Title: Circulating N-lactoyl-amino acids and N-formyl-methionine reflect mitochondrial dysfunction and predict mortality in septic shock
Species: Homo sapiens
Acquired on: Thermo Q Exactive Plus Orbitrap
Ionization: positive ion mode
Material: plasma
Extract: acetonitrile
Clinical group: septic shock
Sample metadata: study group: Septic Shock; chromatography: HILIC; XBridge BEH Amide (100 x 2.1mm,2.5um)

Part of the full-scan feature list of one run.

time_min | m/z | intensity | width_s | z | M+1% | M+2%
4.27 | 224.064 | 7.3e4 | 5 | - | - | -
4.27 | 173.092 | 7.2e4 | 8 | - | - | -
4.27 | 248.043 | 6.9e4 | 7 | - | - | -
4.27 | 146.980 | 6.3e4 | 23 | - | - | -
4.27 | 192.039 | 5.9e4 | 5 | - | - | -
4.27 | 123.055 | 5.2e4 | 25 | - | - | -
4.27 | 216.084 | 5.0e4 | 5 | - | - | -
4.29 | 115.087 | 1.1e6 | 6 | - | - | -
4.29 | 176.029 | 6.4e5 | 5 | - | - | -
4.29 | 132.066 | 3.4e5 | 7 | - | - | -
4.29 | 90.055 | 2.8e5 | 7 | - | - | -
4.29 | 187.058 | 2.7e5 | 6 | - | - | -
4.29 | 674.374 | 1.7e5 | 5 | - | - | -
4.29 | 301.118 | 1.7e5 | 11 | - | - | -
4.29 | 477.151 | 1.6e5 | 8 | - | - | -
4.29 | 243.084 | 1.5e5 | 5 | - | - | -
4.29 | 217.068 | 1.4e5 | 8 | - | - | -
4.29 | 355.263 | 1.3e5 | 7 | - | - | -
4.29 | 150.077 | 9.5e4 | 6 | - | - | -
4.29 | 93.065 | 7.4e4 | 5 | - | - | -
4.29 | 137.082 | 6.0e4 | 5 | - | - | -
4.29 | 147.149 | 4.9e4 | 7 | - | - | -
4.31 | 230.139 | 6.8e5 | 7 | 1 | 11 | -
4.31 | 283.033 | 6.0e5 | 7 | - | - | -
4.31 | 289.041 | 4.2e5 | 7 | - | - | -
4.31 | 295.152 | 3.7e5 | 6 | - | - | -
4.31 | 487.284 | 2.0e5 | 8 | - | - | -
4.31 | 277.105 | 1.9e5 | 6 | - | - | -
4.31 | 640.369 | 1.8e5 | 6 | 1 | 36 | -
4.31 | 535.204 | 1.8e5 | 6 | - | - | -
4.31 | 533.110 | 1.7e5 | 5 | - | - | -
4.31 | 499.132 | 1.5e5 | 5 | - | - | -
4.31 | 192.102 | 1.3e5 | 6 | - | - | -
4.31 | 183.077 | 1.0e5 | 4 | - | - | -
4.31 | 97.076 | 7.5e4 | 21 | - | - | -
4.31 | 328.212 | 7.4e4 | 5 | - | - | -
4.33 | 245.077 | 7.9e5 | 7 | 1 | 8 | -
4.33 | 253.128 | 7.7e5 | 5 | - | - | -
4.33 | 270.155 | 7.6e5 | 5 | - | - | -
4.33 | 519.088 | 7.2e5 | 6 | 1 | 20 | 13
4.33 | 576.106 | 5.5e5 | 6 | 1 | 23 | -
4.33 | 263.139 | 3.4e5 | 6 | - | - | -
4.33 | 561.073 | 2.7e5 | 7 | - | - | -
4.33 | 374.035 | 2.7e5 | 6 | - | - | -
4.33 | 275.110 | 2.4e5 | 5 | - | - | -
4.33 | 582.126 | 2.2e5 | 6 | - | - | -
4.33 | 209.056 | 2.1e5 | 6 | - | - | -
4.33 | 255.134 | 1.9e5 | 5 | - | - | -
4.33 | 177.069 | 1.9e5 | 8 | - | - | -
4.33 | 598.088 | 1.8e5 | 5 | - | - | -
4.33 | 295.126 | 1.4e5 | 4 | - | - | -
4.33 | 189.123 | 1.2e5 | 6 | - | - | -
4.33 | 563.070 | 1.1e5 | 8 | - | - | -
4.33 | 390.009 | 9.5e4 | 5 | - | - | -
4.33 | 604.108 | 8.7e4 | 5 | - | - | -
4.33 | 200.997 | 8.3e4 | 26 | - | - | -
4.33 | 539.185 | 6.5e4 | 5 | - | - | -
4.33 | 184.528 | 5.4e4 | 7 | - | - | -
4.33 | 298.165 | 5.3e4 | 6 | - | - | -
4.35 | 242.068 | 1.1e6 | 7 | 2 | 18 | -
4.35 | 396.043 | 6.2e5 | 7 | 1 | 17 | -
4.35 | 618.385 | 3.3e5 | 8 | 1 | 34 | -
4.35 | 400.269 | 2.8e5 | 10 | - | - | -
4.35 | 364.098 | 2.3e5 | 5 | - | - | -
4.35 | 160.043 | 2.0e5 | 6 | - | - | -
4.35 | 546.254 | 1.9e5 | 8 | - | - | -
4.35 | 96.081 | 1.8e5 | 7 | - | - | -
4.35 | 215.064 | 1.7e5 | 6 | - | - | -
4.35 | 473.064 | 1.7e5 | 6 | - | - | -
4.35 | 203.116 | 1.2e5 | 10 | - | - | -
4.35 | 224.101 | 1.1e5 | 10 | - | - | -
4.35 | 324.058 | 1.1e5 | 6 | - | - | -
4.35 | 200.139 | 1.0e5 | 5 | - | - | -
4.35 | 116.034 | 1.0e5 | 7 | - | - | -
4.35 | 125.004 | 1.0e5 | 7 | - | - | -
4.35 | 521.289 | 9.8e4 | 4 | - | - | -
4.35 | 126.012 | 9.6e4 | 6 | - | - | -
4.35 | 551.209 | 9.0e4 | 8 | - | - | -
4.35 | 111.117 | 8.5e4 | 10 | - | - | -
4.35 | 495.045 | 8.0e4 | 6 | - | - | -
4.35 | 533.325 | 7.1e4 | 4 | - | - | -
4.35 | 454.096 | 7.1e4 | 5 | - | - | -
4.35 | 71.060 | 6.1e4 | 7 | - | - | -
4.35 | 134.058 | 6.0e4 | 5 | - | - | -
4.35 | 709.119 | 6.0e4 | 5 | - | - | -
4.35 | 156.023 | 5.9e4 | 6 | - | - | -
4.35 | 157.975 | 5.7e4 | 19 | - | - | -
4.35 | 352.053 | 5.2e4 | 7 | - | - | -
4.35 | 422.195 | 4.8e4 | 11 | - | - | -
4.37 | 344.137 | 7.2e5 | 7 | 1 | 13 | -
4.37 | 606.348 | 4.5e5 | 7 | 1 | 31 | -
4.37 | 111.053 | 4.1e5 | 6 | - | - | -
4.37 | 171.017 | 3.0e5 | 7 | - | - | -
4.37 | 371.075 | 1.5e5 | 12 | - | - | -
4.37 | 349.093 | 1.5e5 | 7 | - | - | -
4.37 | 309.100 | 1.5e5 | 7 | - | - | -
4.37 | 244.064 | 1.4e5 | 5 | - | - | -
4.37 | 134.118 | 1.1e5 | 16 | - | - | -
4.37 | 89.071 | 1.1e5 | 26 | - | - | -
4.37 | 159.113 | 9.0e4 | 11 | - | - | -
